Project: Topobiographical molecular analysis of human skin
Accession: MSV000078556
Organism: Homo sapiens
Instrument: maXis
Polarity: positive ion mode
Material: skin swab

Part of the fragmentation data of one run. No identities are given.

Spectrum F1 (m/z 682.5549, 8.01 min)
{"peakList": [[682.546, 1000], [665.517, 413], [666.514, 177], [133.087, 76], [221.141, 74], [125.133, 65], [177.114, 56], [339.329, 54], [365.137, 54], [680.461, 47], [267.175, 44], [96.088, 43], [415.254, 41], [337.107, 40], [307.744, 38], [463.818, 38], [495.306, 38], [239.148, 37]]}

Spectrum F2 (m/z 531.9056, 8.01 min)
{"peakList": [[529.408, 1000], [531.905, 371], [157.124, 218], [206.137, 167], [233.182, 122], [273.209, 81], [262.202, 67], [291.220, 67], [331.249, 67], [216.165, 66], [175.135, 65], [290.725, 60], [215.164, 59], [319.740, 59], [293.198, 57], [177.118, 54], [530.273, 50], [115.075, 47]]}

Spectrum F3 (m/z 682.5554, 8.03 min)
{"peakList": [[682.547, 1000], [665.517, 389], [666.524, 156], [679.465, 156], [309.200, 126], [338.104, 107], [348.280, 99], [472.357, 95], [680.463, 95], [234.133, 88], [177.118, 84], [416.445, 84], [131.065, 80], [630.395, 80], [265.168, 76], [295.194, 76], [397.396, 76], [235.199, 73]]}

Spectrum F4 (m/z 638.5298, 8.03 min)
{"peakList": [[621.497, 1000], [371.232, 415], [622.498, 366], [133.087, 303], [234.139, 232], [372.236, 218], [636.320, 211], [334.775, 204], [209.081, 197], [383.345, 190], [432.269, 183], [265.162, 176], [177.110, 169], [342.185, 169], [146.109, 162], [501.346, 162], [339.319, 155], [310.201, 148]]}

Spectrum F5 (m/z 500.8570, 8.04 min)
{"peakList": [[500.851, 1000], [173.153, 850], [492.337, 827], [492.840, 793], [247.048, 517], [338.225, 483], [115.111, 460], [493.347, 425], [497.336, 414], [231.196, 368], [305.096, 368], [261.074, 310], [280.184, 310], [318.204, 310], [162.984, 299], [443.272, 299], [129.072, 287], [252.168, 287]]}

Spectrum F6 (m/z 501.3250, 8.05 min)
{"peakList": [[501.318, 1000], [492.338, 153], [247.047, 134], [173.152, 123], [249.060, 106], [307.106, 104], [492.841, 97], [207.014, 92], [305.090, 90], [115.111, 88], [189.005, 81], [280.183, 78], [193.018, 76], [494.231, 63], [493.833, 62], [231.053, 60], [363.137, 60], [209.032, 58]]}

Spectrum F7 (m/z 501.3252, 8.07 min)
{"peakList": [[247.048, 1000], [249.060, 780], [173.153, 770], [115.112, 740], [495.886, 680], [189.003, 640], [193.016, 630], [492.337, 590], [365.146, 540], [499.811, 500], [211.026, 490], [209.035, 470], [307.107, 470], [405.180, 450], [191.004, 440], [363.142, 440], [231.052, 420], [493.333, 420]]}

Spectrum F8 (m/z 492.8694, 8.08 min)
{"peakList": [[492.862, 1000], [484.349, 693], [481.871, 561], [173.154, 465], [484.851, 364], [482.375, 264], [214.156, 219], [243.176, 192], [115.112, 166], [490.385, 163], [231.196, 151], [272.197, 134], [485.353, 115], [269.719, 110], [490.884, 105], [301.217, 104], [289.237, 100], [482.875, 98]]}

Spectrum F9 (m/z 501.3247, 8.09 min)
{"peakList": [[247.049, 1000], [492.839, 789], [173.155, 762], [249.064, 624], [367.147, 560], [493.341, 541], [307.101, 486], [492.335, 449], [305.088, 422], [423.189, 413], [251.058, 385], [231.047, 367], [193.019, 358], [161.015, 349], [425.192, 349], [365.145, 321], [306.086, 312], [174.154, 303]]}

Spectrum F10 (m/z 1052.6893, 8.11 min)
{"peakList": [[967.692, 1000], [968.693, 675], [969.699, 146], [970.695, 67], [211.024, 35], [984.644, 35], [148.980, 32], [495.354, 32], [249.042, 31], [290.088, 31], [989.698, 31]]}

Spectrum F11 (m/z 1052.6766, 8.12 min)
{"peakList": [[967.689, 1000], [968.691, 486], [1052.670, 299], [969.695, 192], [970.715, 53], [1050.767, 41], [1050.785, 40], [503.391, 34], [1003.633, 34], [210.099, 33]]}

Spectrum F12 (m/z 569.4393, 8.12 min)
{"peakList": [[569.432, 1000], [560.916, 517], [561.421, 380], [561.928, 151], [563.900, 141], [157.124, 136], [563.402, 134], [264.182, 123], [215.167, 116], [206.135, 113], [493.410, 101], [117.092, 93], [566.892, 88], [99.079, 83], [562.414, 78], [144.119, 71], [292.066, 71], [290.733, 68]]}

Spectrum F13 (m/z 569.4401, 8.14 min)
{"peakList": [[569.432, 1000], [560.918, 498], [561.417, 366], [157.123, 232], [563.393, 192], [215.164, 145], [233.180, 115], [561.925, 93], [563.895, 84], [290.725, 82], [319.749, 76], [493.407, 65], [264.186, 63], [115.075, 52], [175.134, 47], [117.091, 43], [273.212, 43], [206.139, 42]]}

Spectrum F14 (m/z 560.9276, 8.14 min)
{"peakList": [[157.121, 1000], [215.164, 477], [290.724, 405], [262.206, 398], [235.159, 368], [233.178, 312], [319.753, 303], [389.288, 240], [175.132, 220], [115.074, 201], [264.179, 197], [291.221, 194], [320.247, 188], [206.142, 171], [293.206, 168], [331.248, 158], [348.766, 155], [447.333, 155]]}

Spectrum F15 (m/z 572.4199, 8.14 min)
{"peakList": [[572.412, 1000], [569.935, 790], [569.431, 618], [560.918, 334], [561.418, 320], [570.434, 282], [157.122, 249], [563.397, 227], [563.896, 180], [561.924, 154], [215.162, 119], [235.160, 111], [206.137, 100], [290.722, 91], [175.135, 85], [564.398, 77], [264.182, 75], [117.089, 73]]}

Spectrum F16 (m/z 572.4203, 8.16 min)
{"peakList": [[572.413, 1000], [569.934, 599], [569.432, 522], [561.421, 336], [570.436, 320], [560.919, 273], [157.122, 261], [563.394, 206], [563.896, 193], [561.924, 162], [215.164, 97], [290.725, 94], [264.184, 82], [235.160, 71], [206.140, 69], [564.400, 66], [562.423, 65], [117.091, 65]]}

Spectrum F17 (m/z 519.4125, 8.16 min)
{"peakList": [[510.893, 1000], [519.406, 737], [513.368, 677], [511.394, 438], [173.153, 351], [231.199, 280], [298.743, 240], [513.869, 240], [511.901, 198], [117.091, 165], [269.720, 158], [115.111, 123], [214.155, 122], [347.280, 113], [327.763, 111], [301.216, 85], [270.221, 83], [175.137, 80]]}

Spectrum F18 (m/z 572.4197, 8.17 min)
{"peakList": [[572.412, 1000], [569.934, 564], [569.432, 458], [157.123, 382], [561.421, 377], [560.918, 302], [570.436, 253], [563.899, 179], [563.395, 174], [561.923, 163], [215.164, 117], [290.725, 86], [233.177, 77], [264.179, 75], [293.204, 70], [291.223, 62], [235.160, 61], [564.399, 58]]}

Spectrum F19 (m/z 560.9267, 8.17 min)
{"peakList": [[560.920, 1000], [157.122, 917], [290.725, 425], [215.163, 384], [233.176, 376], [291.222, 217], [331.250, 200], [273.207, 183], [206.139, 180], [175.133, 172], [158.126, 169], [115.077, 166], [293.201, 160], [348.768, 140], [319.749, 137], [262.205, 127], [389.290, 119], [349.259, 105]]}

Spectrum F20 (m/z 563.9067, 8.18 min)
{"peakList": [[157.122, 1000], [561.419, 624], [560.920, 450], [233.177, 435], [563.901, 414], [206.140, 411], [264.181, 350], [215.162, 344], [235.161, 275], [273.202, 269], [561.920, 259], [293.202, 198], [117.089, 194], [290.725, 194], [175.131, 166], [262.207, 162], [348.765, 142], [331.250, 139]]}

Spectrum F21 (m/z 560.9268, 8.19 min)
{"peakList": [[157.122, 1000], [215.164, 636], [233.177, 539], [117.092, 334], [206.141, 323], [291.221, 276], [235.161, 272], [290.724, 256], [158.126, 226], [262.205, 207], [319.745, 194], [389.291, 177], [331.248, 174], [115.075, 172], [273.206, 159], [407.303, 159], [293.204, 147], [377.789, 144]]}

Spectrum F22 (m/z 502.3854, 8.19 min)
{"peakList": [[173.153, 1000], [175.133, 749], [117.091, 667], [233.175, 644], [291.217, 382], [407.298, 310], [231.195, 302], [115.112, 272], [349.258, 194], [176.139, 120], [234.178, 118], [499.395, 114], [174.155, 110], [483.351, 108], [425.310, 97], [115.076, 95], [465.337, 93], [159.140, 91]]}

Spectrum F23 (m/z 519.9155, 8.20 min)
{"peakList": [[510.893, 1000], [511.394, 684], [513.370, 362], [511.894, 307], [173.154, 304], [513.871, 187], [115.111, 168], [269.719, 166], [298.740, 163], [231.196, 150], [117.091, 125], [243.177, 107], [233.174, 105], [514.373, 99], [214.155, 93], [272.198, 88], [301.219, 79], [327.759, 74]]}

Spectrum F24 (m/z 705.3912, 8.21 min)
{"peakList": [[705.383, 1000], [585.429, 377], [586.438, 208], [365.136, 57], [142.934, 53], [239.087, 51], [603.431, 38], [663.498, 37], [265.096, 35], [243.115, 34], [604.446, 34], [283.111, 31], [587.433, 31], [601.420, 31], [626.512, 29], [541.407, 28], [621.431, 28], [379.915, 27]]}

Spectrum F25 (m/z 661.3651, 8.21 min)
{"peakList": [[661.359, 1000], [541.410, 177], [659.487, 146], [210.115, 114], [270.710, 102], [582.500, 99], [653.442, 95], [265.094, 87], [177.118, 73], [298.162, 68], [405.302, 66], [542.414, 66], [552.004, 66], [581.464, 66], [582.455, 66], [178.130, 58], [469.347, 58], [399.813, 56]]}

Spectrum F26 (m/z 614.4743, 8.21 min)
{"peakList": [[605.952, 1000], [606.454, 958], [131.107, 752], [117.094, 722], [606.951, 690], [277.715, 464], [608.942, 392], [537.437, 350], [319.219, 340], [357.204, 340], [611.448, 330], [607.453, 319], [278.208, 299], [281.197, 278], [612.902, 268], [330.246, 258], [222.153, 247], [280.691, 247]]}

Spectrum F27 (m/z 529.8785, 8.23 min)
{"peakList": [[529.871, 1000], [521.356, 613], [521.860, 309], [522.356, 301], [173.154, 288], [231.196, 229], [115.111, 203], [524.909, 146], [247.050, 132], [510.892, 125], [251.158, 120], [249.061, 117], [307.111, 117], [338.222, 117], [481.232, 114], [209.035, 112], [233.168, 112], [349.127, 104]]}

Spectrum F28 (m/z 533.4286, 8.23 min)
{"peakList": [[531.339, 1000], [530.850, 833], [530.342, 799], [521.864, 771], [531.834, 682], [173.154, 626], [524.907, 520], [529.873, 475], [530.377, 469], [522.365, 408], [525.412, 369], [510.895, 363], [174.159, 358], [423.186, 285], [249.061, 274], [231.196, 235], [363.132, 212], [233.179, 207]]}

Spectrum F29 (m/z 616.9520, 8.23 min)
{"peakList": [[616.946, 1000], [614.465, 568], [614.970, 435], [605.956, 209], [131.108, 171], [608.433, 152], [233.176, 143], [606.447, 130], [608.935, 130], [606.955, 108], [247.197, 98], [124.077, 89], [163.151, 86], [144.078, 83], [232.187, 83], [525.008, 83], [335.754, 79], [581.849, 79]]}

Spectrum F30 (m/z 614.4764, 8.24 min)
{"peakList": [[614.468, 1000], [606.457, 310], [605.951, 253], [608.925, 184], [606.934, 143], [117.093, 127], [608.433, 122], [233.174, 114], [373.095, 110], [227.203, 106], [524.363, 102], [558.354, 102], [163.151, 94], [249.196, 94], [288.189, 94], [335.758, 94], [371.243, 94], [523.346, 94]]}
